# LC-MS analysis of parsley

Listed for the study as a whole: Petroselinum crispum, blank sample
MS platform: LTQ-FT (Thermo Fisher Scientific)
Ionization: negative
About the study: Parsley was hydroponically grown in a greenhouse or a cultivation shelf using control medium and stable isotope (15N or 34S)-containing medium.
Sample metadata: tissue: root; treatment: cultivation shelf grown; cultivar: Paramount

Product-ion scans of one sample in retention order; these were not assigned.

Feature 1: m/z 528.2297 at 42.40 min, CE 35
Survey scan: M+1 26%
vs (>50%): 484.170. s (15-50%): 492.357, 306.246. m (4-15%): 510.260, 272.240, 254.138, 454.131, 483.380, 408.213, 380.454, 440.275. w (<4%): 441.367, 317.244, 398.044, 210.238, 442.184.

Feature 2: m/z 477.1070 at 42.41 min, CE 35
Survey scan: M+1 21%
vs (>50%): 433.271. s (15-50%): 254.119, 272.124, 458.412, 244.071. m (4-15%): 431.121, 459.355, 272.939, 415.316, 255.100, 210.106, 143.009, 179.156. w (<4%): 148.843, 315.120, 347.113, 450.328, 301.025, 193.231, 361.276, 357.316, 386.369, 211.184, 259.220.

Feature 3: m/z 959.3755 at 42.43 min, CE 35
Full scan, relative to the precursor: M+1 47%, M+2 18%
vs (>50%): 493.173, 331.148. s (15-50%): 915.496, 465.407. m (4-15%): 299.124. w (<4%): 779.590, 940.499, 936.527, 812.021, 496.277, 941.263, 283.127, 782.570, 333.366.

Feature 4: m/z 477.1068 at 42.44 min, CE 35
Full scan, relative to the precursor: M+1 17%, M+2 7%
vs (>50%): 433.183. s (15-50%): 272.123, 254.092. m (4-15%): 459.275, 458.331, 244.130, 210.146, 179.089, 273.131, 255.122. w (<4%): 346.923, 415.108, 348.125, 259.028, 389.004, 143.017, 410.267, 171.108, 430.976, 301.211.

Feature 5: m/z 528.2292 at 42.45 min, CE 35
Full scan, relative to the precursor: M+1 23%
vs (>50%): 484.424, 492.186, 272.183, 352.085. s (15-50%): 496.366, 470.520, 469.132, 306.165, 468.267, 321.179, 423.250, 327.024, 442.303, 509.751, 497.983, 401.940, 334.269. m (4-15%): 403.100, 438.164, 407.288, 399.033, 210.111, 432.415, 510.386, 254.097, 186.048, 450.408.

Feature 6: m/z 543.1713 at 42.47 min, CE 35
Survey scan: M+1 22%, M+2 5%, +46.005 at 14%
vs (>50%): 235.128. s (15-50%): 397.208. m (4-15%): 379.231, 191.040, 217.153, 176.067. w (<4%): 201.094.

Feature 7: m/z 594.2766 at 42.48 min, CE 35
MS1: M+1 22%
vs (>50%): 465.343, 550.476. s (15-50%): 374.157, 575.795, 540.273. m (4-15%): 548.396, 576.568, 533.335, 342.289, 498.251, 546.487, 193.100, 493.241, 532.358. w (<4%): 474.125, 339.134, 558.535, 371.368, 375.132, 489.599, 178.055, 567.560, 432.253, 380.307, 549.417, 417.773, 341.290, 572.027.

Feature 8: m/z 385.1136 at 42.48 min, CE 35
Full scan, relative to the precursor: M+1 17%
vs (>50%): 267.057. m (4-15%): 249.173.

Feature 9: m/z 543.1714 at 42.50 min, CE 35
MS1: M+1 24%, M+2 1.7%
vs (>50%): 235.031. m (4-15%): 379.158, 191.110, 397.214, 217.120, 175.993.

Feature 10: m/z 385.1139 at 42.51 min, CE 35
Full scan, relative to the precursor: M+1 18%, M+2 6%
vs (>50%): 267.076. m (4-15%): 249.102.

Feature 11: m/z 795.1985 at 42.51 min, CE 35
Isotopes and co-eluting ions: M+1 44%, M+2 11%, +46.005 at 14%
vs (>50%): 751.219.

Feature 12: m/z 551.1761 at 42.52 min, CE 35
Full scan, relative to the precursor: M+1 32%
vs (>50%): 383.098, 403.302, 177.068, 372.995. s (15-50%): 389.016, 491.450, 509.248, 505.223, 161.929, 507.015. m (4-15%): 489.528, 533.262, 325.104, 419.032, 375.349, 345.272, 478.085, 429.245, 329.133, 536.328, 315.272, 473.119, 319.166, 445.350, 166.969, 430.252, 211.125, 219.018.

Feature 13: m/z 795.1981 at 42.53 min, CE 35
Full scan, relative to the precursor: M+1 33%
vs (>50%): 751.328.

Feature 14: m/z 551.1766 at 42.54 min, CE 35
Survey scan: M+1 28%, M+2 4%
vs (>50%): 383.179, 372.944. s (15-50%): 403.249, 509.394, 491.301, 505.212, 177.062, 533.058. m (4-15%): 507.484, 161.878, 325.242, 389.105, 461.094, 363.184, 266.063, 477.236, 506.518, 410.204, 178.981, 447.209, 521.359, 385.228, 192.985, 333.113, 347.414, 463.352, 531.209, 255.291.

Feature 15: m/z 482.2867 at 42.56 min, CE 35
vs (>50%): 464.376. s (15-50%): 327.284, 420.458. m (4-15%): 422.301, 382.327, 446.370, 364.327, 154.013, 404.251. w (<4%): 402.428.

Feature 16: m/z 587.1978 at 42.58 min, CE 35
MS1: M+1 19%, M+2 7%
vs (>50%): 431.262, 413.254. s (15-50%): 433.272, 449.312. m (4-15%): 173.154, 569.401, 417.154. w (<4%): 419.192, 543.501, 458.378.

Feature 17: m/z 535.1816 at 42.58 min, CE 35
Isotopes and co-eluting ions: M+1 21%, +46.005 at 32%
vs (>50%): 329.249. s (15-50%): 491.187. w (<4%): 373.288.

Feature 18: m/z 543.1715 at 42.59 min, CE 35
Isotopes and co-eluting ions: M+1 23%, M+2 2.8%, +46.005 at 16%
vs (>50%): 235.067, 236.098. m (4-15%): 380.267, 191.120, 397.190, 398.165, 379.259, 217.078, 176.074, 192.113. w (<4%): 218.127, 177.036, 526.354, 200.889, 203.069, 202.052.

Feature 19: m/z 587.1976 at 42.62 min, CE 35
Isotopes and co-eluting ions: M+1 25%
vs (>50%): 431.281, 413.190. s (15-50%): 449.292. m (4-15%): 433.181, 173.116, 569.306. w (<4%): 417.221.

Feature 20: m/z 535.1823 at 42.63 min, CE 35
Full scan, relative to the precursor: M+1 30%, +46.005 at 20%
vs (>50%): 329.267. s (15-50%): 491.121. m (4-15%): 517.403. w (<4%): 373.208.

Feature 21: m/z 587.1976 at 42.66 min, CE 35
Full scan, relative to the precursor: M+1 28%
vs (>50%): 403.267, 432.184. s (15-50%): 414.247, 431.189, 433.285, 415.262, 413.305, 450.379. m (4-15%): 301.209, 173.081, 545.374, 571.270, 543.390, 547.366, 373.228, 449.325. w (<4%): 389.197, 557.444, 412.485, 174.172, 419.289, 451.220, 434.325, 570.314, 283.025, 527.119, 529.604, 396.396.

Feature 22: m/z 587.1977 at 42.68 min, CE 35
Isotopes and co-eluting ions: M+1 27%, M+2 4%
vs (>50%): 403.252, 432.190, 414.294. s (15-50%): 433.336, 415.351, 431.183, 413.161, 545.157. m (4-15%): 173.001, 450.205, 547.449, 571.377, 301.210, 543.113, 449.363, 570.471, 388.993. w (<4%): 487.190, 451.224, 373.050, 434.305, 483.507, 515.335, 399.301, 557.258, 175.164.

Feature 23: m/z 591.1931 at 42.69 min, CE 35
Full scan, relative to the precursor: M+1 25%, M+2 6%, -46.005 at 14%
vs (>50%): 547.300, 415.381. s (15-50%): 573.444, 545.311, 546.224, 434.113. m (4-15%): 410.997, 335.205, 416.357, 403.188, 369.367, 572.192, 429.370, 185.157, 544.257, 174.093, 469.000, 531.576, 503.540, 530.119, 317.027, 452.392, 240.161, 451.337, 553.858, 465.243, 499.188, 412.948.

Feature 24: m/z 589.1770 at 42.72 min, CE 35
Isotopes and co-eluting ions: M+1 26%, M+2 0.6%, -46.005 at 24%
vs (>50%): 433.212, 301.048, 415.387. s (15-50%): 545.333, 434.182, 413.165, 571.219, 547.205, 404.127, 432.307, 546.245, 544.422, 431.249, 173.152. m (4-15%): 414.358, 572.476, 451.270, 450.417, 530.323, 302.188, 403.044, 558.250, 482.045, 371.026, 516.345, 515.408, 529.521, 174.108.

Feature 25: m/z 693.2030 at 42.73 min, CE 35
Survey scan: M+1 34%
vs (>50%): 337.180. s (15-50%): 325.238, 307.150, 322.221. m (4-15%): 310.252, 295.074, 306.300, 675.076, 291.164, 279.175. w (<4%): 649.421, 305.206, 648.336, 292.137.

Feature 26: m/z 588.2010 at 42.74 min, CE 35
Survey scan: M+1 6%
vs (>50%): 431.176, 413.192. s (15-50%): 432.180, 449.255, 414.288, 173.008. m (4-15%): 450.318. w (<4%): 569.284.

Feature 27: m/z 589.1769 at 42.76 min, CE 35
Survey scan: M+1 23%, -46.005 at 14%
vs (>50%): 544.168, 433.345, 301.108, 415.300, 516.289, 413.338, 432.389. s (15-50%): 572.285, 548.294, 302.343, 530.302, 545.317, 431.267, 529.371, 488.262, 414.261, 546.400, 571.351, 434.387, 451.252. m (4-15%): 416.480, 452.356, 482.691, 183.234, 559.322, 390.280, 498.338, 514.502.

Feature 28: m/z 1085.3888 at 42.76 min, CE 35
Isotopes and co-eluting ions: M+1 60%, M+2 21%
vs (>50%): 1004.498, 1067.541, 1066.344, 607.254, 533.316. s (15-50%): 926.361, 725.310, 922.515, 711.067, 909.674, 696.992, 1055.432, 1026.416. m (4-15%): 905.420.

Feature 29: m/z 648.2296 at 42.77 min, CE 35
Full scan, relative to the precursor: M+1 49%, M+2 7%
vs (>50%): 604.221, 629.313. s (15-50%): 639.572, 602.314, 519.435, 603.257, 561.262, 306.114, 252.999, 472.234, 526.450, 560.013, 616.783, 618.287, 576.348, 479.497, 468.089. m (4-15%): 630.419, 379.137, 530.096, 518.390, 248.245, 332.216, 400.277, 210.157, 588.289, 585.960, 271.178.

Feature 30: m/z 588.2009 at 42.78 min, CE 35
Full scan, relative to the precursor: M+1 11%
vs (>50%): 431.175, 413.205. s (15-50%): 432.310, 449.233. m (4-15%): 414.275, 173.111, 450.256. w (<4%): 569.249, 197.129.
